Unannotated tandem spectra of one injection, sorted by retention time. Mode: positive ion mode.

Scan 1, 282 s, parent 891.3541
strong (>30%): 177.056 291.134
medium (5-30%): 181.048 579.191 292.135 609.197 415.136 565.212 382.149 213.116 580.187 190.045 389.148 381.125 337.102 439.187 679.301 401.112 207.061 263.134 246.088 566.205

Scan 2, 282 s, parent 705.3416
strong (>30%): 208.060 162.055 190.048
medium (5-30%): 177.056 126.021 209.064 355.256 197.079 480.287 191.054 263.135 462.273 215.138 299.143 129.101 239.114 464.277 314.156 210.086 316.084 146.060 116.074

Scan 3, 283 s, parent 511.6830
strong (>30%): 160.042 333.087 177.053 324.135 106.063
medium (5-30%): 201.068 191.085 184.072 174.052 217.068 381.155 259.066 308.112 229.150 325.143 335.229 273.220 151.081 197.128 397.319 296.137 219.034

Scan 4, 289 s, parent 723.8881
strong (>30%): 217.116
medium (5-30%): 192.069 208.058 177.054 218.122 341.220 463.256 311.212 129.134 151.079 174.055 215.110
weak (<5%): 374.259 671.465 575.106 670.424 136.077 182.131 86.096 207.067 224.055 396.292

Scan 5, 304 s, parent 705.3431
strong (>30%): 462.264 337.250 208.059
medium (5-30%): 463.265 190.049 319.243 215.137 338.254 464.268 213.166 160.043 480.271 162.052 333.091 209.065 126.020 227.139
weak (<5%): 106.068 146.056 320.244 197.135 669.330

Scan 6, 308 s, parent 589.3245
strong (>30%): 220.097
medium (5-30%): 176.107 416.331 218.153 289.187 333.179 267.167 331.242 221.094 167.112 233.134 361.177 174.093 229.149 201.118 335.142 362.180 301.113 116.069 177.052 289.148 263.134

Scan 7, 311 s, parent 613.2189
strong (>30%): 177.052
medium (5-30%): 145.027 437.171 420.141 246.113 178.055 341.186 165.090 369.182 146.035 378.096 440.366 354.250 355.256 434.349 438.167 177.123 229.153
weak (<5%): 610.397 382.217 416.328 117.034

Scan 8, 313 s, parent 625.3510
strong (>30%): 622.029 623.033
medium (5-30%): 540.001 477.983 475.982
weak (<5%): 455.987 331.956 393.971 351.963 623.341 541.016 130.050 558.027 415.976 131.086 413.973 177.059 397.319 309.951 213.120 333.207 411.981

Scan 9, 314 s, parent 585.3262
strong (>30%): 216.100 329.183
medium (5-30%): 217.107 330.183 357.187 585.327 242.093 197.130 229.158 583.318 119.090 107.088 131.080 214.087 184.069 180.092 263.102 237.148 251.182 162.122 246.144 285.165

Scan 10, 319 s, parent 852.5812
strong (>30%): 379.293 361.285
medium (5-30%): 380.298 362.291 344.262 496.272 365.315 229.151 177.061 187.076 519.286 214.124 380.230
weak (<5%): 87.053 161.134 381.300 246.149 497.291 284.118 527.263 493.358 681.381

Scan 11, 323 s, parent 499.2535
strong (>30%): 123.045 305.210 147.043
medium (5-30%): 277.219 306.212 124.046 370.212 189.059 320.250 217.052 371.218 95.090 163.076 137.062 201.094 353.201 323.225 177.050 109.098 121.105 313.208 329.210

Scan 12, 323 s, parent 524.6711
strong (>30%): 160.042
medium (5-30%): 333.088 201.063 106.066 506.333 346.203 122.026 208.106 306.123 213.069 165.089 334.088 349.291 287.083 161.045 345.204 259.071 200.031 162.048 234.085
weak (<5%): 116.073 114.044

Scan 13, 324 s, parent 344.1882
strong (>30%): 239.145 222.185
medium (5-30%): 240.150 139.021 95.084 119.085 96.048 97.012 223.188 105.071 99.028 111.029 109.054 262.176 126.013 241.141 113.007 238.136 93.069 121.098 212.147 292.184

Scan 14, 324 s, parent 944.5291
strong (>30%): 423.361 441.372 442.374 599.388 424.364
medium (5-30%): 159.029 141.018 203.186 177.160 305.087 255.086 129.057 443.384 383.333 425.374 405.345 600.399 177.056 215.178 147.064 247.207 204.182

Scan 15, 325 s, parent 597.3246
strong (>30%): 238.085 210.093 256.099
medium (5-30%): 323.172 197.083 228.096 211.094 351.173 86.098 257.101 239.086 232.162 165.143 120.083
weak (<5%): 229.157 307.169 295.178 153.062 295.151 324.168 255.211 369.171

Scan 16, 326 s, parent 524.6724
strong (>30%): 160.043 333.089
medium (5-30%): 106.065 114.037 334.094 259.073 208.107 201.064 173.070 161.049 438.173 191.078 398.179 335.083 217.061 162.040 200.035 146.061
weak (<5%): 324.129 218.097 407.136 381.163

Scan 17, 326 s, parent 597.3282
strong (>30%): 238.085 210.091 323.173
medium (5-30%): 256.098 239.088 228.099 211.091 351.163 324.177 230.119 232.165
weak (<5%): 182.093 229.153 436.261 116.071 240.089 345.245 184.072 373.253 229.098 223.151 353.172

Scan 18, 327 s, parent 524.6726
strong (>30%): 160.042 333.093
medium (5-30%): 106.065 201.066 208.107 161.044 191.087 259.071 334.103 114.038 217.061 324.133 209.106 162.035 296.138 287.087 334.084 116.072
weak (<5%): 189.063 492.298 251.116 336.137

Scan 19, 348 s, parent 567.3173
strong (>30%): 226.085 198.091
medium (5-30%): 227.089 339.163 199.094 116.072 151.075 311.178 191.108
weak (<5%): 279.224 177.042 205.123 229.158 201.094 283.182 195.124 191.143 217.113 109.098 245.151 237.163 287.085

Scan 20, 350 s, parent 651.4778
strong (>30%): 337.232
medium (5-30%): 338.239 473.321 335.223 439.361 175.147 133.104
weak (<5%): 165.086 231.174 109.104 397.361 440.334 423.320 441.329 123.118 122.028 299.136 158.047 215.132 300.140 121.103 184.078

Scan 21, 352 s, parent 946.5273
strong (>30%): 263.138 462.241 569.335 577.302 229.153 716.399 525.300 315.169 541.338 428.252 463.240 116.071 831.461 412.220
medium (5-30%): 570.339 684.404 264.142 316.174 497.311 438.236 287.167 456.255

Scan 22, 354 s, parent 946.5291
strong (>30%): 462.235 263.137 577.301 315.170 716.404 412.218 569.328 525.304 428.255 578.310 541.335 717.404
medium (5-30%): 831.470 456.250 229.154 603.317 463.246 551.321 832.473 570.336 116.071 497.307

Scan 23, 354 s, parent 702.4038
strong (>30%): 333.181
medium (5-30%): 334.185 474.261 287.180 177.054 446.258 475.266
weak (<5%): 335.197 229.155 243.152 288.179 699.369 315.175 587.331 145.101 402.232 361.174 261.151 526.281 133.101 116.072 215.135

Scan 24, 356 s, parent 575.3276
strong (>30%): 271.178 272.183 299.175
medium (5-30%): 319.181 158.096 172.113 165.094 229.148 206.097 273.184 300.180 400.243 113.098 173.115 124.110 253.196 407.265 213.167
weak (<5%): 161.132 560.329 271.247 470.264

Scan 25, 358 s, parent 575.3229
strong (>30%): 271.179 272.181
medium (5-30%): 299.176 319.179 399.254 206.101 158.098 116.071 172.118 124.114 347.177 300.179 229.149 400.244 320.179
weak (<5%): 203.113 412.252 173.128 217.149 348.180 165.092 183.114

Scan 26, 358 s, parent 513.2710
strong (>30%): 123.044 305.209 147.043
medium (5-30%): 306.210 277.214 163.076 137.062 149.059 175.072 119.083 198.076 124.052 337.232 320.263 188.048 350.190 329.215 81.075 371.219 297.144 383.205 121.089

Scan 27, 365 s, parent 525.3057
strong (>30%): 184.076 269.163
medium (5-30%): 185.079 270.162 199.180 147.045
weak (<5%): 297.167 185.122 229.150 237.198 151.073 287.275 320.145 164.089 177.059 315.162 170.059 147.125 227.059 189.016 271.166 166.072

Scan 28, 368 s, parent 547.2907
strong (>30%): 547.290
medium (5-30%): 291.146 177.052 165.088 184.074 545.340 450.237 148.004 123.046 241.152 109.104 391.210 390.202 173.129 359.252 364.213 121.101 147.041 545.293 138.055 133.101 544.359

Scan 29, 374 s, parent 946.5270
strong (>30%): 263.137 577.303 716.404 831.465 462.239 569.333 412.221 315.167 525.309 717.405 229.154 428.253 832.469 578.303
medium (5-30%): 718.385 603.316 541.336 946.525 570.334 463.239 456.247 640.369

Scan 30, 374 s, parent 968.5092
strong (>30%): 968.509
weak (<5%): 924.506 223.175 966.512 925.490 853.454 595.245 522.270 549.274 306.132 313.273 691.405 153.070 293.141 324.206 445.294 526.263 312.139 437.217 631.258 871.454 675.299

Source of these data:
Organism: Mus musculus
Acquired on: maXis
Preparation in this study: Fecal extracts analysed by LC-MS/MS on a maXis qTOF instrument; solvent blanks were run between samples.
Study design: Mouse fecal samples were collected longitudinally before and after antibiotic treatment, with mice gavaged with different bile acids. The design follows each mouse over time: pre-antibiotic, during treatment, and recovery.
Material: feces
Method: maXis qTOF, LC-MS/MS
Treatment: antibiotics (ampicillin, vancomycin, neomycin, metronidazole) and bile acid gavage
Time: week 1
Dataset: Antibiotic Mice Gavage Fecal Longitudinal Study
